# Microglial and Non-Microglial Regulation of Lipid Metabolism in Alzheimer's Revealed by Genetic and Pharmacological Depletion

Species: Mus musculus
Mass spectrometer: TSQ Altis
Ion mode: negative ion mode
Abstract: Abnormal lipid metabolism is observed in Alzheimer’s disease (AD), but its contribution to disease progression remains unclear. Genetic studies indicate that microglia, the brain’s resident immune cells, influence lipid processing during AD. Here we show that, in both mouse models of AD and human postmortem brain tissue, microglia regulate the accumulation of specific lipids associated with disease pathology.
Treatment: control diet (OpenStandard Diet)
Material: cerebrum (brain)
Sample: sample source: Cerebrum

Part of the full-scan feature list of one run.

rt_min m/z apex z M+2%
0.03 955.3 2.0e4 - -
0.04 906.1 2.0e4 - -
0.05 625.1 3.0e4 - -
0.05 569.2 2.4e4 - -
0.06 873.2 2.8e4 - -
0.06 955.7 2.1e4 - -
0.07 929.2 2.8e4 - -
0.07 660.2 2.5e4 - -
0.08 799.9 3.0e4 - -
0.08 936.9 2.6e4 - -
0.08 896.0 2.4e4 - -
0.08 696.7 2.2e4 - -
0.08 642.1 2.7e4 - -
0.09 868.3 2.9e4 - -
0.09 999.0 2.8e4 - -
0.09 674.1 2.2e4 - -
0.09 757.7 1.4e4 - -
0.10 809.3 2.7e4 - -
0.10 973.8 2.4e4 - -
0.11 950.1 2.9e4 - -
0.11 947.0 2.6e4 - -
0.11 951.6 2.5e4 - -
0.11 945.1 2.5e4 - -
0.12 508.6 3.0e4 - -
0.12 984.5 2.9e4 - -
0.13 992.2 2.6e4 - -
0.13 527.4 2.6e4 - -
0.13 976.9 2.1e4 - -
0.13 912.2 2.0e4 - -
0.13 931.3 2.0e4 - -
0.14 677.5 2.6e4 - -
0.15 621.5 2.8e4 - -
0.15 985.1 2.5e4 - -
0.16 654.4 3.0e4 - -
0.16 987.8 2.2e4 - -
0.17 755.3 3.0e4 - -
0.18 906.2 3.0e4 - -
0.18 608.0 2.6e4 - -
0.20 989.6 2.6e4 - -
0.20 947.5 2.5e4 - -
0.21 980.8 2.7e4 - -
0.22 663.1 2.5e4 - -
0.23 972.3 2.8e4 - -
0.24 911.2 2.0e4 - -
0.24 925.1 1.9e4 - -
0.25 987.7 2.6e4 - -
0.27 873.6 3.0e4 - -
0.27 993.0 1.8e4 - -
0.28 908.4 3.0e4 - -
0.28 946.6 2.9e4 - -
0.28 897.9 2.5e4 - -
0.28 948.3 2.8e4 - -
0.28 966.9 2.3e4 1 -
0.29 901.7 2.6e4 - -
0.29 757.1 2.3e4 - -
0.30 901.0 2.9e4 - -
0.30 929.6 2.6e4 - -
0.31 975.6 2.5e4 - -
0.31 511.4 2.2e4 - -
0.32 946.7 2.5e4 - -
0.33 512.1 2.4e4 - -
0.33 968.7 2.9e4 - -
0.33 973.2 2.9e4 - -
0.35 999.5 3.0e4 - -
0.35 947.8 2.5e4 - -
0.35 510.3 5.7e3 - -
0.36 829.6 2.4e4 - -
0.37 998.6 2.8e4 - -
0.38 913.1 2.9e4 - -
0.38 978.8 2.8e4 - -
0.38 967.9 2.7e4 - -
0.38 971.2 1.5e4 - -
0.39 951.6 3.0e4 - -
0.39 990.3 2.9e4 - -
0.39 529.3 2.7e4 - -
0.40 931.3 2.5e4 1 -
0.41 946.5 3.0e4 - -
0.42 976.9 2.9e4 - -
0.42 921.7 1.9e4 - -
0.43 663.3 2.4e4 - -
0.43 664.4 2.9e4 - -
0.43 901.1 2.8e4 - -
0.43 672.6 2.6e4 - -
0.44 977.7 3.0e4 - -
0.44 999.5 1.9e4 - -
0.44 962.4 1.7e4 - -
0.45 610.4 3.0e4 - -
0.45 947.8 2.4e4 - -
0.45 589.6 2.4e4 - -
0.45 671.6 2.3e4 - -
0.45 521.4 1.9e4 - -
0.45 973.2 1.6e4 - -
0.46 895.5 1.5e4 - -
0.47 609.0 2.9e4 - -
0.47 607.6 2.5e4 - -
